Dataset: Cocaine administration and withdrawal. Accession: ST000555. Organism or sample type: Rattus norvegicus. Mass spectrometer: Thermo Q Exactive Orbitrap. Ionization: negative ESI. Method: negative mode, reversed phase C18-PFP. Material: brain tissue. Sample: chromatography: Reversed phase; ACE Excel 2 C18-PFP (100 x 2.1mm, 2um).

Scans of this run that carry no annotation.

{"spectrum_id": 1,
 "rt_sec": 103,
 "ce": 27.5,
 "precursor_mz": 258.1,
 "ions": [[240.0, 100], [196.0, 39], [100.0, 17], [241.1, 15], [213.9, 15], [139.1, 11], [125.0, 10], [130.1, 10], [201.1, 6], [167.0, 5], [215.1, 5], [197.2, 5]]}

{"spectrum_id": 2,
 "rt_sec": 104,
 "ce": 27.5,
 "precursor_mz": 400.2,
 "ions": [[356.1, 100], [194.1, 68], [238.1, 3]]}

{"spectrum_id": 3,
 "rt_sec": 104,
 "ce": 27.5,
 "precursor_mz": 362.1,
 "ions": [[234.1, 100], [235.2, 14], [190.0, 14], [180.0, 12], [238.1, 10], [273.2, 9], [343.1, 5], [344.3, 5], [256.2, 5], [127.1, 4]]}

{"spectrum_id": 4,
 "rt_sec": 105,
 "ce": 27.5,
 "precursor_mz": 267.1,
 "ions": [[249.9, 100], [205.9, 65], [223.0, 15], [194.0, 6], [251.0, 5]]}

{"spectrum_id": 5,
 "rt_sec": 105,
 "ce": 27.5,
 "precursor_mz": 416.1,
 "ions": [[125.0, 100], [229.9, 33], [373.2, 32], [374.1, 30], [290.1, 27], [176.0, 11], [399.1, 7], [126.0, 6], [372.5, 6], [157.9, 6], [231.0, 5], [375.1, 4], [142.0, 4], [398.1, 3]]}

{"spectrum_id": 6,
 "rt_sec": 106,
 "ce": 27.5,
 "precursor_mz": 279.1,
 "ions": [[159.9, 100], [261.1, 9], [235.1, 6], [144.0, 4]]}

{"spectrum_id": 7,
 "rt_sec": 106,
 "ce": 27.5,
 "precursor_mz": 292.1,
 "ions": [[202.0, 100], [244.0, 43], [130.0, 13], [232.1, 10], [274.0, 7], [160.9, 6], [101.0, 5], [172.1, 4]]}

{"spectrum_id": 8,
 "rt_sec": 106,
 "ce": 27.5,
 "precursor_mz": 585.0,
 "ions": [[292.0, 100], [202.1, 16], [244.1, 6]]}

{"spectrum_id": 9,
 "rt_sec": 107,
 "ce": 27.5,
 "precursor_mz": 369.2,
 "ions": [[352.0, 100], [199.1, 41], [202.1, 32], [243.0, 31], [261.1, 23], [249.1, 13], [279.2, 12], [181.0, 11], [271.2, 9], [169.1, 8], [211.0, 6], [296.1, 5], [309.2, 3]]}

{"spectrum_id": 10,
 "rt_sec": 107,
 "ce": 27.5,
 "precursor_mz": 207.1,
 "ions": [[189.9, 100]]}

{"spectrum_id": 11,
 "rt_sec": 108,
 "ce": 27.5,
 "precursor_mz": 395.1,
 "ions": [[315.1, 100], [316.2, 13], [134.9, 5]]}

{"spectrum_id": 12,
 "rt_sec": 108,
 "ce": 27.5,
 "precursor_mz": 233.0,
 "ions": [[153.0, 100], [154.0, 3]]}
